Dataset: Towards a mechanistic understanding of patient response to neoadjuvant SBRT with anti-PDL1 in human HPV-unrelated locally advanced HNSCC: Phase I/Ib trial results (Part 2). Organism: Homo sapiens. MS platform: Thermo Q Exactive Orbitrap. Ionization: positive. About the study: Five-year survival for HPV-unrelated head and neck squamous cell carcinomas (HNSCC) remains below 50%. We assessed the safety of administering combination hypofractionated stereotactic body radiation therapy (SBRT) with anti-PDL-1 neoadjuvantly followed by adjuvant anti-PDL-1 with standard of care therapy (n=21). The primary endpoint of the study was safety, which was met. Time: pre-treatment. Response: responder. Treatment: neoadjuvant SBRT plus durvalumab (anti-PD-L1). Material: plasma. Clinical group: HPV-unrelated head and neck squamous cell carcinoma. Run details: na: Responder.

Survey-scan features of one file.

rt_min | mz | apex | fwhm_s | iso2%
3.55 | 76.039 | 7.3e3 | 2 | -
3.55 | 126.066 | 6.6e3 | 4 | -
3.55 | 159.076 | 6.6e3 | 8 | -
3.55 | 109.076 | 6.5e3 | 13 | -
3.55 | 97.040 | 6.0e3 | 4 | -
3.55 | 118.050 | 5.8e3 | 8 | -
3.55 | 94.052 | 5.6e3 | 3 | -
3.55 | 115.050 | 5.5e3 | 4 | -
3.55 | 111.055 | 5.4e3 | 4 | -
3.55 | 112.063 | 4.9e3 | 6 | -
3.55 | 82.052 | 4.7e3 | 8 | -
3.55 | 132.055 | 4.5e3 | 7 | -
3.55 | 155.118 | 3.9e3 | 12 | -
3.55 | 285.334 | 2.5e3 | 10 | -
3.55 | 79.021 | 2.1e3 | 18 | -
3.56 | 140.082 | 1.6e5 | 2 | -
3.56 | 163.098 | 5.6e4 | 2 | -
3.56 | 122.071 | 5.2e4 | 3 | -
3.56 | 179.093 | 5.1e4 | 2 | -
3.56 | 136.087 | 4.0e4 | 2 | -
3.56 | 98.071 | 3.5e4 | 2 | -
3.56 | 161.082 | 3.0e4 | 4 | -
3.56 | 138.066 | 2.9e4 | 3 | -
3.56 | 166.097 | 2.1e4 | 11 | -
3.56 | 152.082 | 1.6e4 | 2 | -
3.56 | 120.056 | 1.5e4 | 2 | -
3.56 | 137.082 | 1.5e4 | 4 | -
3.56 | 149.082 | 1.4e4 | 3 | -
3.56 | 175.098 | 1.4e4 | 4 | -
3.56 | 148.087 | 1.2e4 | 3 | -
3.56 | 134.071 | 9.7e3 | 6 | -
3.56 | 135.066 | 9.5e3 | 2 | -
3.56 | 200.093 | 9.0e3 | 3 | -
3.56 | 147.066 | 7.9e3 | 2 | -
3.56 | 79.990 | 7.8e3 | 6 | -
3.56 | 150.103 | 6.9e3 | 3 | -
3.56 | 202.109 | 6.6e3 | 5 | -
3.56 | 188.093 | 6.4e3 | 6 | -
3.56 | 150.066 | 6.3e3 | 4 | -
3.56 | 151.098 | 5.4e3 | 2 | -
3.56 | 193.108 | 4.9e3 | 4 | -
3.56 | 177.113 | 4.8e3 | 5 | -
3.56 | 206.103 | 4.7e3 | 5 | -
3.56 | 164.082 | 4.5e3 | 4 | -
3.56 | 191.092 | 4.1e3 | 7 | -
3.56 | 138.102 | 4.1e3 | 8 | -
3.56 | 199.180 | 4.1e3 | 23 | -
3.56 | 230.140 | 2.2e3 | 3 | -
3.56 | 725.529 | 1.9e3 | 5 | -
3.57 | 673.814 | 2.3e3 | 10 | -
3.57 | 112.519 | 2.2e3 | 10 | -
3.57 | 103.075 | 2.1e3 | 9 | -
3.57 | 137.025 | 2.1e3 | 17 | -
3.58 | 608.742 | 4.0e3 | 8 | -
3.58 | 568.427 | 3.9e3 | 2 | -
3.58 | 730.537 | 2.9e3 | 14 | -
3.58 | 375.214 | 2.6e3 | 6 | -
3.58 | 178.991 | 2.6e3 | 7 | -
3.58 | 790.623 | 2.1e3 | 6 | -
3.59 | 769.557 | 5.4e3 | 13 | -
3.59 | 252.174 | 3.0e3 | 13 | -
3.59 | 746.509 | 2.6e3 | 14 | -
3.59 | 795.608 | 2.5e3 | 12 | -
3.59 | 792.588 | 2.5e3 | 10 | -
3.59 | 158.986 | 2.2e3 | 7 | -
3.59 | 777.560 | 1.8e3 | 4 | -
3.60 | 610.184 | 1.7e4 | 9 | -
3.60 | 611.184 | 1.4e4 | 3 | 20
3.60 | 213.146 | 1.2e4 | 16 | -
3.60 | 862.624 | 7.4e3 | 5 | -
3.60 | 757.557 | 5.8e3 | 3 | -
3.60 | 543.324 | 5.2e3 | 14 | -
3.60 | 813.682 | 4.8e3 | 3 | -
3.60 | 734.568 | 4.6e3 | 4 | -
3.60 | 176.953 | 4.1e3 | 6 | -
3.60 | 568.337 | 4.0e3 | 11 | -
3.60 | 750.542 | 3.6e3 | 13 | -
3.60 | 225.196 | 3.4e3 | 14 | -
3.60 | 732.609 | 3.2e3 | 12 | -
3.60 | 797.588 | 3.1e3 | 15 | -
3.60 | 793.556 | 2.7e3 | 4 | -
3.60 | 744.553 | 2.4e3 | 4 | -
3.60 | 749.529 | 2.2e3 | 6 | -
3.60 | 637.762 | 2.2e3 | 10 | -
3.60 | 799.668 | 2.2e3 | 6 | -
3.60 | 727.565 | 2.2e3 | 7 | -
3.60 | 110.522 | 2.0e3 | 9 | -
3.60 | 522.345 | 2.0e3 | 6 | -
3.60 | 178.949 | 1.9e3 | 7 | -
3.60 | 767.541 | 1.9e3 | 8 | -
3.61 | 557.094 | 1.6e4 | 7 | 30
3.61 | 884.606 | 7.8e3 | 3 | -
3.61 | 772.584 | 5.8e3 | 3 | -
3.61 | 724.526 | 4.7e3 | 5 | -
3.61 | 90.507 | 4.5e3 | 11 | -
3.61 | 152.047 | 3.8e3 | 13 | -
3.61 | 786.657 | 3.6e3 | 5 | -
3.61 | 560.092 | 3.0e3 | 4 | -
3.61 | 632.806 | 3.0e3 | 10 | -
3.61 | 836.613 | 2.9e3 | 9 | -
